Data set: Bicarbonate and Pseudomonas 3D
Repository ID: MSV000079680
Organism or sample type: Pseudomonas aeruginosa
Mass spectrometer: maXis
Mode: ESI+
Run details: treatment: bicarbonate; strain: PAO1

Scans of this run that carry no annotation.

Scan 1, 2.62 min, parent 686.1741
(80.9657,8)
(136.0610,8)
(203.1042,10)
(233.1186,8)
(235.9161,9)
(384.8071,8)
(401.2509,9)
(415.1299,9)
(427.0320,8)
(455.0266,7)
(455.1877,7)
(461.0740,16)
(463.0716,8)
(470.2943,12)
(475.1217,9)
(476.0277,8)
(476.0968,100)
(476.1665,9)
(477.0952,22)
(479.0858,8)
(480.0850,10)
(511.1126,11)
(544.3518,10)
(546.9892,12)
(576.6888,9)
(616.6635,8)
(628.2184,10)
(666.2842,10)

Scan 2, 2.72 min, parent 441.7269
(95.0220,14)
(115.0845,10)
(120.0764,10)
(127.0825,13)
(136.0586,11)
(156.0711,10)
(169.0888,11)
(183.1466,10)
(185.1238,9)
(185.1589,9)
(189.0854,10)
(233.0687,100)
(234.0698,31)
(248.1614,10)
(275.0830,10)
(295.1413,9)
(328.1470,10)
(348.0686,9)
(355.1729,13)
(365.1887,12)
(366.1389,11)
(373.0558,14)
(373.1479,13)
(374.6700,13)
(380.3512,11)
(383.1938,14)
(435.2203,13)
(438.8814,9)

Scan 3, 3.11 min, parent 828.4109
(194.0846,9)
(232.0878,12)
(242.1317,9)
(242.1518,29)
(258.1139,10)
(276.1102,22)
(330.0583,8)
(341.1448,16)
(342.1434,14)
(367.1744,8)
(391.1430,8)
(399.1354,9)
(453.1586,9)
(454.7934,11)
(470.1835,9)
(488.2005,100)
(489.2054,44)
(490.1931,8)
(496.7756,13)
(503.5996,10)
(564.1036,11)
(586.3475,9)
(587.2631,22)
(653.9811,12)
(681.3676,9)
(733.2285,9)
(825.9723,11)
(828.4086,34)

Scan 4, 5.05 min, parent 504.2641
(142.0236,11)
(198.2159,9)
(235.1320,7)
(237.2154,11)
(254.0105,9)
(254.0485,8)
(257.1884,12)
(267.7443,8)
(279.1298,13)
(281.1376,11)
(282.1401,8)
(282.1685,9)
(289.7297,9)
(301.1476,8)
(326.0008,13)
(347.3865,7)
(349.0149,9)
(353.1230,8)
(373.1210,8)
(392.2079,9)
(397.1599,8)
(441.7803,12)
(442.2985,9)
(486.2571,33)
(487.2647,8)
(488.2881,8)
(502.2537,8)
(504.2613,100)

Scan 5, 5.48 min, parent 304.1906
(91.0512,6)
(130.0632,10)
(131.0754,8)
(132.0467,6)
(146.0563,6)
(147.1143,6)
(158.0592,21)
(159.0660,51)
(160.0706,17)
(162.0538,8)
(162.0981,6)
(172.0744,9)
(175.0617,10)
(176.0697,13)
(183.0699,22)
(184.0751,36)
(185.0805,12)
(196.0724,6)
(198.0909,52)
(199.0917,8)
(212.1070,17)
(226.1209,11)
(240.1367,7)
(244.1803,6)
(268.1714,6)
(286.1795,100)
(287.1831,19)
(304.1928,10)

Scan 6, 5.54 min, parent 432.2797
(135.0909,34)
(136.0167,53)
(138.0084,38)
(145.0935,45)
(182.8909,33)
(211.1423,22)
(224.1170,41)
(240.1048,31)
(240.1725,24)
(246.2016,39)
(250.9496,42)
(260.1715,46)
(261.1673,22)
(271.0654,34)
(271.1276,37)
(289.9730,29)
(310.1723,44)
(310.9430,53)
(311.1498,27)
(315.2728,40)
(319.1459,33)
(321.1696,27)
(331.2000,36)
(332.1520,24)
(355.2661,60)
(373.1090,29)
(422.1653,27)
(432.2786,100)

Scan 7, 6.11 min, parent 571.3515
(150.0849,11)
(158.1839,12)
(164.9251,15)
(172.0742,16)
(211.1221,15)
(215.0159,16)
(215.1384,12)
(226.8810,11)
(237.1079,12)
(239.0648,16)
(250.0529,12)
(267.2011,12)
(270.1073,10)
(285.1158,16)
(286.1801,100)
(286.2193,21)
(287.1840,31)
(317.1497,16)
(345.1077,17)
(371.1725,12)
(385.1769,11)
(394.3084,11)
(414.1294,11)
(447.2699,12)
(454.0045,11)
(456.2605,11)
(468.0846,11)
(525.2425,12)

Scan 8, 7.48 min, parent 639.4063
(116.0311,19)
(124.9386,14)
(171.0668,19)
(177.1649,13)
(185.0832,12)
(187.1551,14)
(225.2227,13)
(227.0670,14)
(227.1209,13)
(273.1610,13)
(274.9742,14)
(297.0739,21)
(301.1398,40)
(345.2115,14)
(358.8838,15)
(359.2141,13)
(360.2219,12)
(361.2329,19)
(361.2715,18)
(363.2047,23)
(363.2472,31)
(364.2471,20)
(365.1424,14)
(365.2474,15)
(366.2776,12)
(381.1160,14)
(602.3728,12)
(639.4103,100)

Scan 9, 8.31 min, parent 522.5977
(99.9758,14)
(101.0400,16)
(123.1232,13)
(125.0363,13)
(127.0740,12)
(149.0786,11)
(172.1004,10)
(181.0007,11)
(184.0760,11)
(185.0101,11)
(191.0914,12)
(197.1287,11)
(217.0789,12)
(223.0857,11)
(243.0276,11)
(267.1168,14)
(267.1558,11)
(271.3307,11)
(279.0998,15)
(279.1563,11)
(282.8148,12)
(308.1908,12)
(337.2362,14)
(376.3377,14)
(381.3325,14)
(399.1588,11)
(473.4675,13)
(522.5963,100)

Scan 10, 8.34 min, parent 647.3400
(139.8595,11)
(142.9347,11)
(142.9537,19)
(180.9018,11)
(231.1015,11)
(264.0944,10)
(286.9449,14)
(298.0922,10)
(305.2492,10)
(307.2176,12)
(317.1925,11)
(321.2441,19)
(331.2581,10)
(333.2328,12)
(335.2618,11)
(347.2554,14)
(349.2228,14)
(349.2736,12)
(350.2879,11)
(351.2167,11)
(351.2912,12)
(363.2491,17)
(365.2706,11)
(381.1540,10)
(391.3108,10)
(465.2596,12)
(509.2668,11)
(647.3438,100)

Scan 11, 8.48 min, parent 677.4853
(151.0437,13)
(151.0754,18)
(193.9460,19)
(264.2914,15)
(265.2002,16)
(303.1481,14)
(329.1883,14)
(337.1011,14)
(347.2901,26)
(349.2701,30)
(350.2692,22)
(351.2506,100)
(352.2579,20)
(353.2162,14)
(353.2627,13)
(355.1428,16)
(356.6878,15)
(359.2648,13)
(377.3062,19)
(378.1661,14)
(388.2966,15)
(471.2728,13)
(485.2615,14)
(627.1171,13)
(650.3914,13)
(675.4476,15)
(675.5389,27)
(677.4771,46)

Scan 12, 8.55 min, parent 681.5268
(126.0989,9)
(142.0876,7)
(180.1087,8)
(206.0496,7)
(208.1235,7)
(213.9158,7)
(247.2448,9)
(305.2470,7)
(323.2038,8)
(345.2817,7)
(347.2606,9)
(349.2382,7)
(349.2704,10)
(349.3344,9)
(351.2518,100)
(352.2541,19)
(353.2661,65)
(354.2687,13)
(355.1562,8)
(357.2889,7)
(358.1987,8)
(365.1127,8)
(375.2897,9)
(383.2448,7)
(404.3545,9)
(429.2939,8)
(474.4284,7)
(678.4426,8)

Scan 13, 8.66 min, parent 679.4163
(111.0411,4)
(184.0697,4)
(210.1184,4)
(242.1051,4)
(267.2566,4)
(319.2621,5)
(321.2374,7)
(325.1687,4)
(327.2330,4)
(337.1693,5)
(345.2817,4)
(347.3421,4)
(351.2511,4)
(352.2159,4)
(365.2532,5)
(368.8635,4)
(369.2501,5)
(378.2981,4)
(381.0027,5)
(406.3034,5)
(420.2565,4)
(511.9800,4)
(526.3096,5)
(533.2502,4)
(630.2324,4)
(677.3804,7)
(677.4799,4)
(679.4190,100)

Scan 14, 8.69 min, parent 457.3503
(95.0820,14)
(107.0836,15)
(113.0907,11)
(133.0678,12)
(135.1095,12)
(157.0610,14)
(174.1011,15)
(177.0881,14)
(180.1112,11)
(181.0595,13)
(191.1821,13)
(219.1103,11)
(227.2496,13)
(247.1134,11)
(253.1272,11)
(273.1378,12)
(286.8405,14)
(321.2518,12)
(327.3083,12)
(329.1883,11)
(342.8443,12)
(357.1760,14)
(386.2859,11)
(389.3470,12)
(413.2362,11)
(413.2887,11)
(454.5012,16)
(457.3472,100)

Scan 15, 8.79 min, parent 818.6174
(69.0491,12)
(117.0871,14)
(127.0517,12)
(133.0814,21)
(161.1204,11)
(171.1111,11)
(177.1111,13)
(178.1215,11)
(184.0727,100)
(185.0715,13)
(187.0900,11)
(205.0922,13)
(252.2713,11)
(255.2605,11)
(278.0617,12)
(331.0994,12)
(366.3257,11)
(369.6660,13)
(405.2983,11)
(466.5301,14)
(479.3079,13)
(495.1954,11)
(601.5101,11)
(618.4025,11)
(633.5815,14)
(634.6170,11)
(674.6328,14)
(719.4662,12)

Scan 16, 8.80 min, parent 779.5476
(184.0759,23)
(195.0079,12)
(211.2495,11)
(212.2359,13)
(264.8348,12)
(269.8694,15)
(271.0789,13)
(314.9240,14)
(317.1928,12)
(327.1037,14)
(337.0102,13)
(357.2740,11)
(360.2748,12)
(373.2748,11)
(389.3004,12)
(391.2796,14)
(395.2373,16)
(397.1443,13)
(408.2831,14)
(409.1494,12)
(425.1650,14)
(466.5378,14)
(485.3320,14)
(507.2999,13)
(560.4836,12)
(589.5410,13)
(617.5177,12)
(779.5507,100)

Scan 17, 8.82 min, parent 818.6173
(96.0596,13)
(125.0009,13)
(131.0668,19)
(133.0840,14)
(133.1069,12)
(175.0363,13)
(184.0721,100)
(185.0757,14)
(284.8143,12)
(319.2956,11)
(351.2505,11)
(373.0751,11)
(373.2325,13)
(379.2435,12)
(386.2589,14)
(411.0776,12)
(421.2149,12)
(422.3416,12)
(447.8762,12)
(451.3071,12)
(461.3535,13)
(489.3208,12)
(495.5757,12)
(523.6183,12)
(633.5974,18)
(643.2589,13)
(665.4122,12)
(814.6788,12)

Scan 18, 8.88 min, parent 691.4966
(133.0839,14)
(149.0422,7)
(172.1161,7)
(184.0726,19)
(190.9047,7)
(198.9947,7)
(201.0413,8)
(222.1694,9)
(259.1303,7)
(291.2102,8)
(321.2378,9)
(333.2402,9)
(335.2187,8)
(338.3068,8)
(348.2541,10)
(351.3137,8)
(357.3040,7)
(361.2732,7)
(377.2682,12)
(379.2394,8)
(389.2531,7)
(391.2912,11)
(392.3121,8)
(393.2558,7)
(422.2230,9)
(470.2854,7)
(477.0688,8)
(691.4954,100)

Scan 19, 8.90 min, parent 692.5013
(107.0844,17)
(110.1046,16)
(149.1320,18)
(150.1363,17)
(184.0713,58)
(199.1265,17)
(201.0920,20)
(205.0435,16)
(308.1873,16)
(309.1687,18)
(317.2350,15)
(330.3724,16)
(333.2721,15)
(335.2122,17)
(351.2490,16)
(357.2428,29)
(365.2227,20)
(369.2797,16)
(376.3300,16)
(391.2899,20)
(397.3620,17)
(416.2787,18)
(433.8735,15)
(457.2891,16)
(552.5242,20)
(565.2227,16)
(689.5749,16)
(692.5035,100)

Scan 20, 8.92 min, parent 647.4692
(119.0981,9)
(152.9946,7)
(164.9257,9)
(231.0441,7)
(278.2438,9)
(305.2700,7)
(306.2606,7)
(307.2285,8)
(319.2195,9)
(321.2335,7)
(323.1537,9)
(323.2502,9)
(333.2686,15)
(335.2210,8)
(335.2563,14)
(336.2157,8)
(337.2180,7)
(350.2303,8)
(363.2841,8)
(365.2646,8)
(372.3035,8)
(375.2896,21)
(403.3119,8)
(431.2112,8)
(522.5905,10)
(627.5007,8)
(645.5493,7)
(647.4710,100)

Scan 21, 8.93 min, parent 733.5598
(70.9316,10)
(85.1008,11)
(87.0372,10)
(123.1122,11)
(133.0838,10)
(164.9298,12)
(183.8359,10)
(184.0712,38)
(261.2529,10)
(265.1632,11)
(291.2746,11)
(294.1824,11)
(313.2736,12)
(331.1460,13)
(345.0416,10)
(389.3052,13)
(394.7234,10)
(396.4076,11)
(408.2690,11)
(421.2432,10)
(518.0427,12)
(588.2113,11)
(589.5092,15)
(591.5324,100)
(592.5368,37)
(593.5386,16)
(595.5037,10)
(733.5687,11)

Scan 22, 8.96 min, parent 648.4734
(116.0567,19)
(133.0746,22)
(177.1146,17)
(265.1711,19)
(267.1655,17)
(275.2279,17)
(289.0498,21)
(315.2326,18)
(327.1825,17)
(331.2544,18)
(333.2744,22)
(334.2783,52)
(336.2636,19)
(339.2527,19)
(340.2838,19)
(347.2827,27)
(349.1670,20)
(349.2660,21)
(350.2785,26)
(351.1868,21)
(361.2712,27)
(375.2910,26)
(405.2941,23)
(433.3270,21)
(437.8282,19)
(456.9956,20)
(589.6920,18)
(648.4745,100)

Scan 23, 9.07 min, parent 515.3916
(95.1190,11)
(149.1315,16)
(166.0859,12)
(186.1043,11)
(202.1213,15)
(212.0884,12)
(237.2126,12)
(245.1024,11)
(257.2397,13)
(258.2526,13)
(265.2557,15)
(273.2270,11)
(278.1712,10)
(288.1183,11)
(293.2166,11)
(303.1659,11)
(319.2461,11)
(320.0991,12)
(333.2659,11)
(352.3282,14)
(399.0284,11)
(404.7628,12)
(427.2377,16)
(457.3167,12)
(466.3311,13)
(511.5759,11)
(512.5519,12)
(515.3909,100)

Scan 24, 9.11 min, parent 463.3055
(81.0711,44)
(85.0971,34)
(125.0674,32)
(137.0573,30)
(141.0681,34)
(158.9951,33)
(195.0271,27)
(196.0918,28)
(199.1432,27)
(201.1652,32)
(214.2472,40)
(218.2167,45)
(233.0697,37)
(233.2245,30)
(239.1756,31)
(266.2565,31)
(268.2615,27)
(372.2419,33)
(417.3035,31)
(417.3460,39)
(419.3154,30)
(429.7551,35)
(443.2895,27)
(460.3893,27)
(461.1888,30)
(461.3230,33)
(461.3577,58)
(463.3080,100)

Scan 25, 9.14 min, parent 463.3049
(73.1028,69)
(99.0776,64)
(125.0698,81)
(135.0727,76)
(137.1297,86)
(154.0909,69)
(175.1547,65)
(185.0780,69)
(198.1965,69)
(201.0246,91)
(202.0377,66)
(211.0417,90)
(224.0847,84)
(240.1792,76)
(245.1211,66)
(265.9489,98)
(270.2386,65)
(287.0767,68)
(385.3130,100)
(397.3189,69)
(417.0683,70)
(417.3309,86)
(419.3488,90)
(443.7424,69)
(460.4747,66)
(461.2215,65)
(461.3287,89)
(463.3036,95)

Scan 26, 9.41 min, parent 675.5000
(97.0284,15)
(104.0555,12)
(127.0471,12)
(165.1290,14)
(202.0799,14)
(216.9706,13)
(217.0790,14)
(261.2336,14)
(273.0395,14)
(277.1838,19)
(307.1882,12)
(313.2118,12)
(347.1680,13)
(347.2828,17)
(348.3001,12)
(349.2638,12)
(354.8920,12)
(363.2842,15)
(367.7725,13)
(374.2315,12)
(377.2948,20)
(385.3178,12)
(393.2776,14)
(422.4027,13)
(447.0897,13)
(473.1591,19)
(569.3986,14)
(675.5029,100)

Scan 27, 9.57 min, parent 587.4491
(89.0535,11)
(95.0801,13)
(170.0516,11)
(172.0587,15)
(213.1895,11)
(241.1132,12)
(245.1114,24)
(251.1356,14)
(260.1623,15)
(271.0034,14)
(291.1917,10)
(293.2119,12)
(305.2495,11)
(307.1552,15)
(313.2785,13)
(319.2207,12)
(345.2224,10)
(349.2413,10)
(351.2651,10)
(369.3713,11)
(403.3557,11)
(421.2879,12)
(435.3362,11)
(515.2571,12)
(585.3462,11)
(585.4279,16)
(585.5259,12)
(587.4454,100)

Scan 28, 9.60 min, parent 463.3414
(94.0595,62)
(121.0630,48)
(129.0898,87)
(151.0585,46)
(159.1131,68)
(162.9929,49)
(167.0504,48)
(167.0864,56)
(175.1520,50)
(199.1547,54)
(206.1239,50)
(208.2039,55)
(220.9445,50)
(233.1945,59)
(236.0963,47)
(239.8034,47)
(242.2806,100)
(262.0119,50)
(293.2049,54)
(308.0864,48)
(310.2919,48)
(342.1825,47)
(349.1822,58)
(365.1774,48)
(383.3618,45)
(415.3613,55)
(418.3030,50)
(421.2271,46)

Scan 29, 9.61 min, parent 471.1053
(109.0995,15)
(116.0522,43)
(117.0573,14)
(149.1344,13)
(151.1072,21)
(172.1142,100)
(173.0431,13)
(173.1184,19)
(174.1116,12)
(179.0856,15)
(227.1957,11)
(228.9097,17)
(243.9084,14)
(260.1711,15)
(285.2906,11)
(286.0335,16)
(288.2765,13)
(312.2520,14)
(317.1145,13)
(329.2496,13)
(333.2400,11)
(367.2273,16)
(409.3091,16)
(413.3453,11)
(453.3570,13)
(467.5389,11)
(468.5390,16)
(471.1019,16)

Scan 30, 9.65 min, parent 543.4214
(85.0989,17)
(115.0694,17)
(124.0911,23)
(129.0738,17)
(131.0825,15)
(133.0723,20)
(150.0704,17)
(165.1103,19)
(172.1107,15)
(185.0857,17)
(200.9594,18)
(207.0624,16)
(207.1379,19)
(209.0811,24)
(210.2018,17)
(219.1190,18)
(225.0775,32)
(240.2434,16)
(256.2836,15)
(263.1965,15)
(267.1979,15)
(297.3203,16)
(369.3596,19)
(437.2209,18)
(485.1517,16)
(497.2623,16)
(541.5454,22)
(543.4230,100)

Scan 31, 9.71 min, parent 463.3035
(109.0662,34)
(123.0879,38)
(141.1295,44)
(151.0779,34)
(151.1146,37)
(161.0042,42)
(195.0605,46)
(214.2590,38)
(225.1152,37)
(238.0918,37)
(239.0548,36)
(251.0821,32)
(261.2240,46)
(269.3045,37)
(288.2091,46)
(294.1551,35)
(297.2520,32)
(312.3259,49)
(322.3217,36)
(323.1144,32)
(354.2070,32)
(399.3298,34)
(415.3119,35)
(416.3588,38)
(419.3889,38)
(444.2403,38)
(461.3900,36)
(463.3017,100)

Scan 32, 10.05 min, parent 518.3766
(101.0720,20)
(107.0783,20)
(113.0548,18)
(116.1061,23)
(128.0821,37)
(130.1534,19)
(132.9991,20)
(137.1249,22)
(165.1315,20)
(173.1347,21)
(201.1090,19)
(232.2088,19)
(247.1073,19)
(249.0672,18)
(260.1617,32)
(270.3130,39)
(278.7713,21)
(305.1277,19)
(307.1449,20)
(361.1924,100)
(361.2435,35)
(363.2084,18)
(417.2559,61)
(473.3095,29)
(474.3331,18)
(501.4293,18)
(515.3708,18)
(516.3630,22)

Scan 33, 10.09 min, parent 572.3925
(118.0828,9)
(121.0585,11)
(124.0867,12)
(146.0985,7)
(155.0718,10)
(171.1056,8)
(202.1203,24)
(220.1359,10)
(221.1215,9)
(230.1156,12)
(247.0945,9)
(248.1259,14)
(266.1375,40)
(274.2690,9)
(277.2166,9)
(288.1194,15)
(303.2484,9)
(348.1448,13)
(365.2339,8)
(374.0466,7)
(400.2456,27)
(401.2455,9)
(460.2595,47)
(461.2718,11)
(466.4262,8)
(481.4984,10)
(512.3640,19)
(572.3887,100)

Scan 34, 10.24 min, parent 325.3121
(88.0788,13)
(95.0801,6)
(115.9604,7)
(117.0632,8)
(119.0915,7)
(121.0978,8)
(124.0823,9)
(147.0756,9)
(147.1190,9)
(149.0275,9)
(150.1094,8)
(156.1306,7)
(159.0301,7)
(172.0482,7)
(175.1544,10)
(176.0447,8)
(182.1095,8)
(186.2151,7)
(188.0098,7)
(196.0778,7)
(197.1425,7)
(228.8856,7)
(230.8959,8)
(266.2817,12)
(284.2960,100)
(285.3007,32)
(286.3121,8)
(286.3356,11)

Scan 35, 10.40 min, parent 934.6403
(367.8677,15)
(415.1786,43)
(416.1726,12)
(471.2395,69)
(526.2822,13)
(527.3015,100)
(528.3032,55)
(564.2379,12)
(581.2357,48)
(582.2559,18)
(583.3611,35)
(583.4448,15)
(619.2853,36)
(620.2854,12)
(637.3019,62)
(638.3026,32)
(639.3093,15)
(640.4219,14)
(675.3526,57)
(676.3577,16)
(693.3586,99)
(694.3657,44)
(696.3858,12)
(731.4118,43)
(732.4133,20)
(749.4280,96)
(750.4331,20)
(787.4747,25)

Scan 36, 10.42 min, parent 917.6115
(415.1758,96)
(416.1822,14)
(417.1778,15)
(471.2387,87)
(472.2419,26)
(527.2999,100)
(528.3036,26)
(563.2288,22)
(563.3345,14)
(564.2244,24)
(581.2422,51)
(582.2474,34)
(583.2441,11)
(584.3609,13)
(619.2906,48)
(620.2858,12)
(637.2999,55)
(638.3050,17)
(639.4304,11)
(675.3492,42)
(676.3601,19)
(693.3638,55)
(694.3650,15)
(731.4189,33)
(732.4263,17)
(749.4342,16)
(750.4236,13)
(789.4875,13)

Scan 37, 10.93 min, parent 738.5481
(101.0761,11)
(143.9753,12)
(155.0127,15)
(184.0730,12)
(190.1667,13)
(214.1196,12)
(232.1303,11)
(250.2170,13)
(253.0644,15)
(260.1670,23)
(276.1723,12)
(302.1353,13)
(315.1994,11)
(372.1697,12)
(385.1699,16)
(415.3569,12)
(431.3396,18)
(437.1927,12)
(439.0400,12)
(467.4021,12)
(483.3724,12)
(535.3138,12)
(578.5164,15)
(599.4830,18)
(601.5229,23)
(700.7472,12)
(735.4981,17)
(738.5416,100)

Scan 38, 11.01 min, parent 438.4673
(76.0642,16)
(90.0809,13)
(101.0682,20)
(121.0981,13)
(124.0894,12)
(129.0922,13)
(130.1581,12)
(131.0805,12)
(137.0972,12)
(137.1251,13)
(149.0934,13)
(149.1444,16)
(167.9948,12)
(178.1190,12)
(182.0884,13)
(201.1008,13)
(203.1157,13)
(214.2141,31)
(232.2152,14)
(235.1963,13)
(243.1396,15)
(269.1060,15)
(285.1569,16)
(313.2826,12)
(333.3132,13)
(355.0760,13)
(368.2610,14)
(438.4720,100)

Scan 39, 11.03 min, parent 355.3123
(89.0389,8)
(95.0845,11)
(101.0684,9)
(133.0993,8)
(145.0750,8)
(149.0743,11)
(151.1126,9)
(158.0828,13)
(159.0911,7)
(160.0904,8)
(165.1704,7)
(171.0880,9)
(171.1193,8)
(174.0991,9)
(182.0915,7)
(214.1163,10)
(219.0817,9)
(224.1120,10)
(233.0950,8)
(245.1528,7)
(257.1893,9)
(261.1895,10)
(284.2932,14)
(291.2790,9)
(296.3079,8)
(313.1882,9)
(327.1730,7)
(355.3119,100)

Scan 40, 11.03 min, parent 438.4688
(81.0679,16)
(95.0833,17)
(106.0628,16)
(134.9991,14)
(137.1370,14)
(139.1088,15)
(145.0965,12)
(149.0209,13)
(186.1888,16)
(187.1149,16)
(197.1322,13)
(200.2074,17)
(213.9514,17)
(214.2568,14)
(215.1452,14)
(227.2325,14)
(242.2451,16)
(278.8917,13)
(289.2977,14)
(305.2468,13)
(311.2038,13)
(317.2433,13)
(359.3031,21)
(360.2117,14)
(371.2891,13)
(378.2851,13)
(419.3212,15)
(438.4681,100)

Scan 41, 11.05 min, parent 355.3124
(116.0122,10)
(119.0876,11)
(121.0983,10)
(124.0894,13)
(125.0879,14)
(129.8320,8)
(143.1587,9)
(148.0856,10)
(150.0685,10)
(158.0853,15)
(166.0529,8)
(171.0885,33)
(172.0970,10)
(172.1740,11)
(181.0709,8)
(182.0673,8)
(186.9517,8)
(205.1239,9)
(212.2364,8)
(218.0619,10)
(221.1460,9)
(271.1287,8)
(284.2978,10)
(285.0365,9)
(299.1993,9)
(309.1452,10)
(321.2814,9)
(355.3110,100)

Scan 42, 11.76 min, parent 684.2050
(101.0674,58)
(124.0870,99)
(130.1060,54)
(190.9325,66)
(225.0381,51)
(226.0382,57)
(230.0847,57)
(260.1625,100)
(299.0614,51)
(299.2952,51)
(305.2532,53)
(325.1549,51)
(343.2133,56)
(349.2644,58)
(355.0695,74)
(356.0723,64)
(391.2801,72)
(429.0932,54)
(430.0932,92)
(431.0934,96)
(432.2735,56)
(499.2293,51)
(513.1150,88)
(526.4748,55)
(551.3262,55)
(637.5503,53)
(664.1625,56)
(666.3927,55)

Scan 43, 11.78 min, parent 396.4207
(96.9443,20)
(116.9795,18)
(133.0816,23)
(144.1404,18)
(147.0469,20)
(152.0544,24)
(157.1010,18)
(172.1851,18)
(185.0724,19)
(207.1640,19)
(255.0762,18)
(261.0796,17)
(267.1138,18)
(296.2948,18)
(299.2742,18)
(318.2025,17)
(322.2826,17)
(330.1378,20)
(337.1671,17)
(342.2854,17)
(357.1283,21)
(363.2881,17)
(377.3027,18)
(379.3198,18)
(381.3716,17)
(394.2104,24)
(394.3461,35)
(396.4199,100)

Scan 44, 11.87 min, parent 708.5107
(105.0128,8)
(120.9646,7)
(184.0701,10)
(221.0036,8)
(325.1867,8)
(365.2078,7)
(375.2436,7)
(390.0027,7)
(447.3589,7)
(495.2628,39)
(496.2609,25)
(518.8622,7)
(551.3277,70)
(551.5134,6)
(552.3301,26)
(552.4185,8)
(553.3453,9)
(607.3895,75)
(608.3994,45)
(609.3856,13)
(654.8657,7)
(663.4521,100)
(664.4562,45)
(664.5220,7)
(665.4582,11)
(666.4700,7)
(686.4865,7)
(708.5071,12)

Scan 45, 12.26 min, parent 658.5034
(106.0684,15)
(161.0534,16)
(165.1108,14)
(179.0668,16)
(207.0626,36)
(225.0747,100)
(226.0777,30)
(243.0841,29)
(256.2739,19)
(299.1703,16)
(314.8704,14)
(315.1985,14)
(416.2691,18)
(458.4580,14)
(474.2890,16)
(489.3126,19)
(523.2805,14)
(546.3734,22)
(549.3376,21)
(582.3099,17)
(601.4360,17)
(612.5690,14)
(655.3926,15)
(655.4744,36)
(655.5665,14)
(656.4107,16)
(656.4845,35)
(658.4992,61)

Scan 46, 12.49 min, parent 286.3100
(80.0863,11)
(104.0499,12)
(107.0640,16)
(119.0593,12)
(124.0892,15)
(125.9607,14)
(131.0282,11)
(137.0995,11)
(146.0586,26)
(147.0644,13)
(161.0776,10)
(163.1098,12)
(166.0962,12)
(172.0767,10)
(174.0516,10)
(175.0620,100)
(175.0950,12)
(175.1495,11)
(176.0617,18)
(180.0849,11)
(186.0535,71)
(187.0546,13)
(187.1281,14)
(188.0687,28)
(189.0720,12)
(201.0766,11)
(212.0754,13)
(229.0962,11)

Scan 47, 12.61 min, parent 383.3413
(91.0530,11)
(106.0683,13)
(107.0740,10)
(109.1077,14)
(115.0758,11)
(131.1576,10)
(146.0865,9)
(159.0852,10)
(171.0838,12)
(185.0154,10)
(209.1396,12)
(214.2471,10)
(243.1142,9)
(255.1901,10)
(270.1498,10)
(290.1220,10)
(300.3441,9)
(301.1473,12)
(323.2493,10)
(332.2680,10)
(333.2797,13)
(338.2990,10)
(340.1699,9)
(351.0115,10)
(364.2316,11)
(365.1692,12)
(381.2407,14)
(383.3399,100)

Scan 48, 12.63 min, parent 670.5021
(109.0726,12)
(125.0898,9)
(133.0909,14)
(165.1087,9)
(166.1115,15)
(173.0172,10)
(177.1677,10)
(205.0381,11)
(221.0598,10)
(229.0785,10)
(247.1308,12)
(265.0388,12)
(265.1100,10)
(279.1534,10)
(283.1697,13)
(291.1921,11)
(299.0646,10)
(318.1637,10)
(325.2120,10)
(346.1838,9)
(367.2164,10)
(429.2491,11)
(446.2499,11)
(546.4549,10)
(558.3722,16)
(667.3871,11)
(667.5596,10)
(670.5007,100)

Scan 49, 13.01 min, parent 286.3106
(81.0641,11)
(107.0540,11)
(118.0671,13)
(121.0981,13)
(123.0792,11)
(124.0897,22)
(125.0676,12)
(128.0485,11)
(133.1643,14)
(146.0606,20)
(147.0673,18)
(148.1047,12)
(150.1048,13)
(159.0680,11)
(160.0774,17)
(161.8883,12)
(165.1112,13)
(175.0626,61)
(186.0540,100)
(187.1098,13)
(188.0690,30)
(199.0594,14)
(200.0666,12)
(225.1095,11)
(227.2050,14)
(230.1207,13)
(256.2014,11)
(284.3302,11)

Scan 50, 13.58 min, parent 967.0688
(150.9369,13)
(219.9527,10)
(284.8510,12)
(287.1369,11)
(289.9157,10)
(296.8682,10)
(305.9232,12)
(366.9722,10)
(376.9742,10)
(385.0329,10)
(388.3633,11)
(686.3558,10)
(762.8724,18)
(766.2195,10)
(782.9710,15)
(788.0463,13)
(789.4028,14)
(792.7517,10)
(809.7269,20)
(832.6078,15)
(834.9094,12)
(844.9217,13)
(876.5519,11)
(921.0527,11)
(921.8915,13)
(922.0066,100)
(922.9929,20)
(924.0312,14)
